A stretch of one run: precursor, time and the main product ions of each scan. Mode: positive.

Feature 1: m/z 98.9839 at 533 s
strong (>30%): 98.984
medium (5-30%): 98.070 99.052

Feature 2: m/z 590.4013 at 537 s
strong (>30%): 310.309 587.550 588.384 588.557 590.406
medium (5-30%): 133.091 163.150 233.167 247.833 259.088 267.176 531.254 561.370 588.473

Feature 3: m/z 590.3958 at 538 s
strong (>30%): 587.550 588.550 590.401
medium (5-30%): 117.088 175.135 233.175 255.230 310.310 342.313 475.190 585.732 587.380 587.891 588.405

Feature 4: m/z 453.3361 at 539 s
strong (>30%): 187.037 453.332
medium (5-30%): 80.977 98.983 116.992 144.083 149.031 151.149 385.737 411.371 432.984 435.365 451.199 451.425

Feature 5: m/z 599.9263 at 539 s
strong (>30%): 227.203 255.231 256.234 599.917
medium (5-30%): 87.045 124.091 168.042 168.083 184.110 200.114 255.183 337.233 345.729 558.269

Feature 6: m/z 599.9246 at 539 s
strong (>30%): 123.115 167.078 227.200 255.228 256.237 599.923
medium (5-30%): 133.092 144.076 166.050 203.126 255.308 285.232 289.170 320.190

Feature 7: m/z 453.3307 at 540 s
strong (>30%): 187.035 453.331
medium (5-30%): 98.985 239.179 331.239 451.261
weak (<5%): 186.852 205.038 267.172 311.165 380.340 397.345 436.366 451.422

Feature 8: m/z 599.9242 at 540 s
strong (>30%): 117.085 137.130 227.197 255.238 599.929
medium (5-30%): 87.043 133.081 163.146 215.260 247.019 256.231 283.262 545.548 596.545

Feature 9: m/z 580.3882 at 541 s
strong (>30%): 580.389
medium (5-30%): 186.126 215.144 227.199 228.203 255.233 280.262 282.279 299.309 324.283 527.880 565.546 577.921 578.516

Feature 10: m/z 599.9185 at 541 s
strong (>30%): 87.043 146.115 166.095 167.102 167.181 175.133 205.107 227.174 227.210 245.221 255.231 545.960 568.617 597.391

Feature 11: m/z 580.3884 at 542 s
strong (>30%): 580.391
medium (5-30%): 117.092 186.122 215.143 227.199 255.231 324.283 569.902 578.410 578.624
weak (<5%): 77.006 282.279 310.308 577.886

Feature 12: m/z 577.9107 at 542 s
strong (>30%): 81.031 98.983 101.096 117.089 175.135 196.140 227.197 233.176 255.229 299.302 447.293 575.377 575.428 577.909

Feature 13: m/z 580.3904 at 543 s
strong (>30%): 580.387
medium (5-30%): 186.125 227.196 255.235 282.288 577.376
weak (<5%): 89.060 98.984 117.089 152.076 175.134 296.296 559.485 577.929

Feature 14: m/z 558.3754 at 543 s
strong (>30%): 124.085 558.379
medium (5-30%): 93.074 137.132 148.122 157.102 227.199 235.172 255.227 275.190 279.233 432.359 556.379 556.437

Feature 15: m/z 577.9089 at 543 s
strong (>30%): 81.031 117.092 209.200 227.193 255.234 575.373 575.410 577.909
medium (5-30%): 145.085 175.132 186.120 199.169 282.279 576.401

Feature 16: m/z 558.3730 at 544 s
strong (>30%): 124.086 558.372
medium (5-30%): 106.101 125.083 127.147 162.918 223.210 227.201 283.276 328.208 436.345 539.280 555.425 556.544

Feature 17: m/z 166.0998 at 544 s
strong (>30%): 124.087 166.097
medium (5-30%): 125.071 148.084
weak (<5%): 82.064 150.064

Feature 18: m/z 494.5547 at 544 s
strong (>30%): 98.984
medium (5-30%): 99.079 100.073 121.080 169.193 187.039 267.169 268.177 418.833 435.357 436.349 457.344 492.326 492.394

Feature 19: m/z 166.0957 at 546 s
strong (>30%): 124.087 166.096
medium (5-30%): 84.047 125.090 148.085
weak (<5%): 83.062 94.064 137.076 142.970

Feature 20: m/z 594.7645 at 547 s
strong (>30%): 117.090 175.135 233.173 310.310
medium (5-30%): 81.031 146.118 186.130 215.144 244.167 291.212 311.309 327.333 366.302 592.923

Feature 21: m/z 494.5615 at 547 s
strong (>30%): 494.567
medium (5-30%): 98.984 435.366 453.332
weak (<5%): 116.993 227.191 267.172 268.284 315.293 393.261 415.748 437.190 454.331 492.560

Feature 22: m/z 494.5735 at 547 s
strong (>30%): 494.569
medium (5-30%): 87.044 98.983 187.036 267.170 435.354
weak (<5%): 115.085 271.316 436.381 442.805 453.316 454.335 457.322 457.371

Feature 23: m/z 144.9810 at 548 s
strong (>30%): 121.966 144.980
medium (5-30%): 104.045 131.965
weak (<5%): 85.040 86.041 103.044 103.958 122.030 122.968 123.962

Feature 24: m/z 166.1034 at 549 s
strong (>30%): 124.087
medium (5-30%): 84.043
weak (<5%): 83.060 123.089 125.090 126.049

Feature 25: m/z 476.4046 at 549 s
strong (>30%): 98.984 431.353
medium (5-30%): 167.070 191.105 267.170 268.185 432.345 435.349 435.380 436.374 473.314
weak (<5%): 193.089 260.004 474.273

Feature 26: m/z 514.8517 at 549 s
strong (>30%): 511.848 512.500 514.846
medium (5-30%): 98.985 149.093 175.054 184.170 190.899 227.198 283.260 363.173 417.287 435.354 474.804

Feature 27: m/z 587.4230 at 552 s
strong (>30%): 101.095 117.092 175.132 204.152 224.179 233.176 291.214 309.217 331.168 425.328 558.052 583.572 583.891 584.566

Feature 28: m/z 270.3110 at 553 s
strong (>30%): 80.951 97.085 101.069 109.063 202.950 207.119 209.227 213.134 226.252 242.243 268.263

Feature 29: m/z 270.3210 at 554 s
strong (>30%): 85.101 90.053 115.068 184.884 212.237 226.246 230.136

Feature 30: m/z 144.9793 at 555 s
strong (>30%): 121.965
medium (5-30%): 131.962 144.982
weak (<5%): 104.045 123.957

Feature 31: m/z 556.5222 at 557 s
strong (>30%): 124.089 125.087 252.275 268.266 270.281 284.818 284.926 311.292 327.203 411.304 539.529 554.296 554.362 554.435

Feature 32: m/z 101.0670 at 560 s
strong (>30%): 101.070
medium (5-30%): 100.077

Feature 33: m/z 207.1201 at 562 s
strong (>30%): 124.082 165.113 207.122
medium (5-30%): 83.059 121.077 126.067 135.040 147.081 148.089 150.068 166.096 167.105 178.092 205.133

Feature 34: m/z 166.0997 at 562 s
strong (>30%): 124.086 166.096
medium (5-30%): 83.062 107.064 125.073 148.087
weak (<5%): 84.046 108.067 126.096 138.101 149.087 150.066

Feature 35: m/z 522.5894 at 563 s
strong (>30%): 522.596
medium (5-30%): 190.901 520.529 520.583
weak (<5%): 157.040 188.882 227.203 281.295 311.296 326.235 352.085 382.295 479.315 519.331

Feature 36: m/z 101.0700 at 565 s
strong (>30%): 101.071
medium (5-30%): 101.105
weak (<5%): 100.074

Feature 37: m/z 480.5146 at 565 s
strong (>30%): 480.517
medium (5-30%): 85.102 87.045 89.059 98.986 199.162 242.198 256.264 257.269 284.294 390.919 418.439 478.216 478.529

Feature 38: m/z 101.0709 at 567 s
strong (>30%): 101.071
weak (<5%): 83.068

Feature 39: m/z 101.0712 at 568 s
strong (>30%): 101.071
medium (5-30%): 82.939

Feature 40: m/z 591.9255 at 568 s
strong (>30%): 255.229 283.264 310.308 311.290 588.557 588.907 589.304 589.375 589.407 589.560 591.933
medium (5-30%): 96.088 121.092 429.302

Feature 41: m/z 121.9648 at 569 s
strong (>30%): 121.965
medium (5-30%): 121.076 122.071 122.094

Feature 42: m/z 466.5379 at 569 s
strong (>30%): 89.061 239.151 266.288 327.118 334.888 342.195 347.212 401.199 407.208 421.346 429.278 463.450 463.816 464.247

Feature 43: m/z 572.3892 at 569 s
strong (>30%): 572.392
medium (5-30%): 81.027 87.046 133.085 255.232 282.284 311.299 407.150 545.348 553.422 569.322 569.926 570.316 570.402

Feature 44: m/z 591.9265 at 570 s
strong (>30%): 163.149 247.242 265.250 311.293 588.431 589.382 589.426 589.517
medium (5-30%): 111.113 283.263 312.299 328.349 588.373 588.548

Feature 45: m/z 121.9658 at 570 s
strong (>30%): 121.966
medium (5-30%): 121.074 122.069 122.096

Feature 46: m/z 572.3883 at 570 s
strong (>30%): 572.397
medium (5-30%): 101.069 137.137 227.200 228.200 248.248 313.290 404.977 482.364 485.295 493.448 569.585 569.907 570.409

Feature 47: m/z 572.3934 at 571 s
strong (>30%): 572.392
medium (5-30%): 570.422
weak (<5%): 133.091 157.127 250.184 255.226 268.245 283.261 307.716 339.160 516.385 538.449 569.320 570.450

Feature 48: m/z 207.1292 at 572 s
strong (>30%): 148.085 165.113
medium (5-30%): 124.090 125.070 140.070 189.099

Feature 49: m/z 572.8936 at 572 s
strong (>30%): 572.893
medium (5-30%): 76.097 228.206 232.921 233.021 255.237 283.269 313.342 453.253 553.403 570.419 570.569 571.340 571.375

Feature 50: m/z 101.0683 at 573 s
strong (>30%): 101.070

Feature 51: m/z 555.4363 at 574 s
strong (>30%): 555.431
medium (5-30%): 83.087 124.088 251.273 311.291 343.252 370.332 472.799 494.281 552.520 553.295 553.357 553.445 553.875

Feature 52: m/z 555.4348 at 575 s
strong (>30%): 555.437
medium (5-30%): 90.062 266.283 269.280 284.305 285.273 339.073 401.368 421.328 509.411 534.398 552.549 553.320 553.380

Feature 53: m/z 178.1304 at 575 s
strong (>30%): 105.035 119.049 149.110 160.102 161.133

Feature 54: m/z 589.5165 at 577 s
strong (>30%): 265.253 311.295 587.550 589.524
medium (5-30%): 81.031 81.072 151.082 191.181 247.243 251.180 280.699 555.577 586.055 587.417

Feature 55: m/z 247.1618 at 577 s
strong (>30%): 124.086
medium (5-30%): 148.085 149.066 149.090 165.112 168.085 205.113 206.136 207.140 247.163
weak (<5%): 126.133

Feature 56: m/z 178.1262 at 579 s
strong (>30%): 178.123
medium (5-30%): 119.051 121.088 136.085 138.032 161.107

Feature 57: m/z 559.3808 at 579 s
strong (>30%): 124.088 559.382
medium (5-30%): 126.064 130.093 133.095 268.310 326.305 375.215 479.336 515.310 516.324 540.461 555.908 556.527

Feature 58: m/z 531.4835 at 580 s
strong (>30%): 531.485
medium (5-30%): 90.979 101.072 157.119 168.033 319.306 353.970 413.284 431.352 450.306 488.279 513.467 529.334 529.375

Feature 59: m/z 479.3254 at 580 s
strong (>30%): 98.983 479.321
medium (5-30%): 109.100 113.129 162.994 166.937 203.130 215.049 267.164 327.375 417.260 419.247 435.362 465.379

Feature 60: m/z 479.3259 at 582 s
strong (>30%): 479.323
medium (5-30%): 80.943 98.985 124.945 152.073 168.089 227.244 256.287 283.172 283.257 405.189 425.839 459.293 476.939

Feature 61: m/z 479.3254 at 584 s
strong (>30%): 98.985 479.324
medium (5-30%): 89.057 107.070 116.994 124.931 155.021 205.010 289.050 311.142 313.103 341.882 436.905 457.033

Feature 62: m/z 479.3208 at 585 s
strong (>30%): 98.982 479.324
medium (5-30%): 79.081 116.993 129.089 190.098 197.129 285.305 311.139 381.327 431.348 437.387 477.289 477.441

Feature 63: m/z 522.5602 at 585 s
strong (>30%): 123.114 125.090 264.928 270.316 309.291 311.152 479.331 481.336 490.504 504.309 509.382 520.305 520.542 520.576

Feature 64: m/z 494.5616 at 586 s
strong (>30%): 494.566
weak (<5%): 90.979 175.140 270.311 271.158 297.118 312.212 368.342 414.971 436.268 437.237 479.418 488.093 492.417

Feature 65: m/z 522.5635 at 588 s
strong (>30%): 175.127 184.893 270.280 270.308 283.263 343.221 423.020 472.460 479.323 480.296 480.355 518.939 520.331 520.586

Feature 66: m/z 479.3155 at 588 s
strong (>30%): 98.984 124.936 311.134 431.345 435.390
medium (5-30%): 142.941 146.914 169.930 186.898 200.198 251.079 360.209 432.350 465.383

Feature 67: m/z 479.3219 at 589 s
strong (>30%): 479.319
medium (5-30%): 98.985 177.122 435.369 461.229 476.286
weak (<5%): 124.914 124.940 205.118 217.196 288.969 312.939 369.006 454.383

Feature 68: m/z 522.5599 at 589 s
strong (>30%): 183.135 186.126 214.102 233.022 267.179 272.285 355.248 474.352 479.325 520.585
medium (5-30%): 218.916 229.237 311.135 319.158

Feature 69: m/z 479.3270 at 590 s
strong (>30%): 479.323
medium (5-30%): 98.983 311.140
weak (<5%): 90.978 116.993 268.164 275.190 285.181 287.158 313.006 326.678 345.234 436.351 477.199

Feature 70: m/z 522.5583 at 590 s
strong (>30%): 203.181 243.097 256.264 270.276 271.282 352.143 463.130 479.328 480.331 516.898 520.260 520.574
medium (5-30%): 135.119 264.263

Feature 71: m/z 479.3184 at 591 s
strong (>30%): 479.324
medium (5-30%): 98.984 400.859 437.389 477.227
weak (<5%): 198.779 201.123 204.982 226.952 343.215 414.908 419.230 440.923 476.296

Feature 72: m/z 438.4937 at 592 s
strong (>30%): 98.984
medium (5-30%): 132.991 141.877 147.015 175.114 203.124 242.281 316.201 320.184 360.983 401.121 420.280
weak (<5%): 100.993 148.933

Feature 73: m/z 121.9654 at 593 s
strong (>30%): 121.965
weak (<5%): 80.939

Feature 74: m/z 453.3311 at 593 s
strong (>30%): 453.336
medium (5-30%): 80.949 90.980 170.028 187.036 216.919 242.285 312.938 334.962 387.982 425.299 450.421 451.228 451.417

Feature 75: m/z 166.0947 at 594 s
strong (>30%): 124.086 166.095
medium (5-30%): 125.080 148.092 149.087
weak (<5%): 83.061 108.039 126.070

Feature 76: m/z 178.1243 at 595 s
strong (>30%): 178.123
medium (5-30%): 91.052 119.046 137.093

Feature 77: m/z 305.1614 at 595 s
strong (>30%): 91.054 92.057 107.071 140.068 147.012 151.014 190.015 208.024 212.237 288.128 303.137 303.181
medium (5-30%): 87.974

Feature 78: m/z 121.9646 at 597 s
strong (>30%): 121.965
weak (<5%): 80.942 107.053 110.948

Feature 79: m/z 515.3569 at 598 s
strong (>30%): 515.355
medium (5-30%): 80.050 101.069 186.113 218.919 345.274 346.240 375.207 412.280 462.439 469.319 512.316 513.390 513.509

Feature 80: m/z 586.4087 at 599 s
strong (>30%): 586.411
medium (5-30%): 83.090 99.080 99.113 251.000 304.266 311.289 323.293 331.246 339.166 544.983 566.581 582.860 583.447

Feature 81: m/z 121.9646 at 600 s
strong (>30%): 121.965
weak (<5%): 100.945

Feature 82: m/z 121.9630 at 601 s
strong (>30%): 121.965
weak (<5%): 94.898

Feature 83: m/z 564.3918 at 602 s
strong (>30%): 561.324 562.330
medium (5-30%): 85.071 90.975 133.087 144.139 250.241 321.243 327.335 416.964 458.274 515.313 561.374 562.384

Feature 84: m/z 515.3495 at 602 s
strong (>30%): 515.352
medium (5-30%): 121.109 148.081 212.028 230.246 255.226 257.259 300.033 345.153 368.113 383.250 432.984 473.282 513.393

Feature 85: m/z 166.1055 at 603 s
strong (>30%): 124.086
medium (5-30%): 123.056 126.074
weak (<5%): 83.061 125.066 125.087 148.088

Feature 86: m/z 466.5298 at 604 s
strong (>30%): 147.011 147.110 170.875 175.005 187.039 199.179 233.024 268.154 269.156 312.216 326.877 339.009 346.209 464.447

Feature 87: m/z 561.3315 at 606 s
strong (>30%): 559.376 561.323
medium (5-30%): 123.114 124.084 127.066 158.963 226.955 268.950 282.280 333.993 369.066 479.329 515.307 559.513

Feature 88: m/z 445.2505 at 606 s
strong (>30%): 443.329
medium (5-30%): 107.965 156.992 193.034 225.033 278.981 331.011 383.387 399.236 442.375 442.429

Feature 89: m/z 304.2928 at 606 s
strong (>30%): 87.974 91.055 113.059 132.014 190.024 193.075 212.234 213.247

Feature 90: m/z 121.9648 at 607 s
strong (>30%): 121.966
weak (<5%): 80.939 95.060

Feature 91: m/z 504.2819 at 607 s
strong (>30%): 90.969 163.003 170.962 203.085 337.133 399.243 411.282 437.197 457.273 501.343 501.375 502.372 502.776 504.282

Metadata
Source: Homo sapiens
Acquired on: maXis impact HD
Preparation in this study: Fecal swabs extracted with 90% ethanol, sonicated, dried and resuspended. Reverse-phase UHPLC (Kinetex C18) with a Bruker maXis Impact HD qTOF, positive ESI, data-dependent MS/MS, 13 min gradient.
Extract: 90% ethanol-water
Method: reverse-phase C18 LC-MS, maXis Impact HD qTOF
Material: stool (fecal swab)
Data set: American Gut Phase 1 - Metabolomics
Accession: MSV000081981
